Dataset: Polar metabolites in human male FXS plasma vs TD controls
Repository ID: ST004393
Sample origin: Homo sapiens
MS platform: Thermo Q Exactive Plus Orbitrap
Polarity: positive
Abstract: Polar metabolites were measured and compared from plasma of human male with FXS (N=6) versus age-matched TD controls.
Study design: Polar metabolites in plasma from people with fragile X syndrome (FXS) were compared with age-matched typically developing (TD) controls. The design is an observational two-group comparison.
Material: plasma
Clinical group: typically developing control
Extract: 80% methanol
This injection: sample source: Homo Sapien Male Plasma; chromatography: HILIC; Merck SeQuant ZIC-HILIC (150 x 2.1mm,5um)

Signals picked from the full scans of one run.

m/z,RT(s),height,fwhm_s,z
147.076,636,9.8e4,9,-
720.969,638,1.5e5,10,-
298.197,638,9.5e4,12,-
780.911,639,1.5e5,20,-
803.109,639,1.0e5,10,-
759.910,641,2.1e5,10,-
739.836,642,1.7e5,14,-
88.079,642,7.0e4,6,-
164.920,646,1.3e5,19,-
315.079,648,1.9e5,16,-
218.974,648,1.5e5,16,-
262.887,648,9.5e4,13,-
166.086,648,7.8e4,52,-
147.076,649,1.3e5,17,-
222.116,649,1.3e5,16,-
339.264,649,9.1e4,13,-
119.085,649,6.8e4,16,-
284.196,651,1.7e5,19,-
160.060,651,1.0e5,9,-
260.001,651,7.8e4,12,-
214.099,651,6.0e4,9,-
142.938,652,1.9e5,17,-
202.997,652,1.2e5,16,-
132.065,652,8.9e4,101,-
153.066,652,7.2e4,13,-
180.087,652,6.1e4,13,-
220.915,654,8.4e4,7,-
182.165,654,7.0e4,14,-
244.023,657,8.7e4,10,-
101.071,658,5.2e4,10,-
162.076,659,8.0e4,98,-
739.860,661,8.7e4,7,-
316.189,661,7.7e4,48,-
172.097,661,6.5e4,29,-
124.041,662,1.3e5,26,-
236.998,664,1.3e5,19,-
164.128,664,1.2e5,22,-
297.056,664,9.5e4,13,-
127.087,665,4.4e5,10,-
256.030,665,1.1e5,16,-
167.154,665,7.9e4,32,-
292.102,665,7.2e4,14,-
154.086,665,5.8e4,10,-
141.121,665,5.7e4,32,-
118.090,667,6.8e4,16,-
657.234,668,1.4e5,36,-
274.092,669,1.4e5,29,-
159.076,669,4.8e4,12,-
124.041,672,1.5e5,27,-
192.113,672,6.5e4,26,-
249.144,674,6.7e4,52,-
101.108,674,6.6e4,32,-
452.880,674,5.5e4,14,-
375.937,675,6.1e4,6,-
165.113,675,5.7e4,43,-
366.139,675,5.5e4,10,-
204.087,675,4.9e4,10,-
803.222,677,8.7e4,10,-
166.046,677,4.5e4,16,-
101.071,678,6.9e4,74,-
126.091,678,6.2e4,20,-
198.123,678,4.7e4,30,-
222.181,680,6.6e4,40,-
105.099,681,8.6e4,78,-
186.196,681,5.6e4,16,-
118.091,684,7.8e4,16,-
114.128,685,5.3e4,30,-
759.910,687,1.3e5,19,-
79.042,687,7.2e4,218,-
247.106,687,6.8e4,67,-
153.066,687,6.5e4,32,-
159.076,687,5.7e4,19,-
177.087,688,2.0e5,17,-
177.061,688,1.4e5,20,-
212.070,688,5.5e4,10,-
191.139,690,2.1e5,17,-
119.085,690,8.0e4,23,-
105.106,690,6.8e4,46,-
120.081,690,6.3e4,12,-
193.133,690,6.2e4,43,-
231.181,690,6.1e4,58,-
144.138,691,1.3e5,29,-
196.093,691,8.1e4,13,-
250.176,693,6.5e4,64,-
312.212,694,1.7e5,137,-
222.112,694,8.0e4,16,-
118.091,694,6.6e4,9,-
167.154,694,6.1e4,14,-
112.112,694,5.2e4,38,-
122.071,698,7.0e4,58,-
280.983,698,5.7e4,20,-
199.108,700,7.7e4,59,-
179.154,700,7.1e4,17,-
218.984,700,6.0e4,78,-
123.092,700,5.7e4,46,-
129.055,700,4.7e4,16,-
118.090,701,6.6e4,16,-
759.967,703,8.5e4,16,-
107.061,703,6.3e4,97,-
279.093,703,6.2e4,59,-
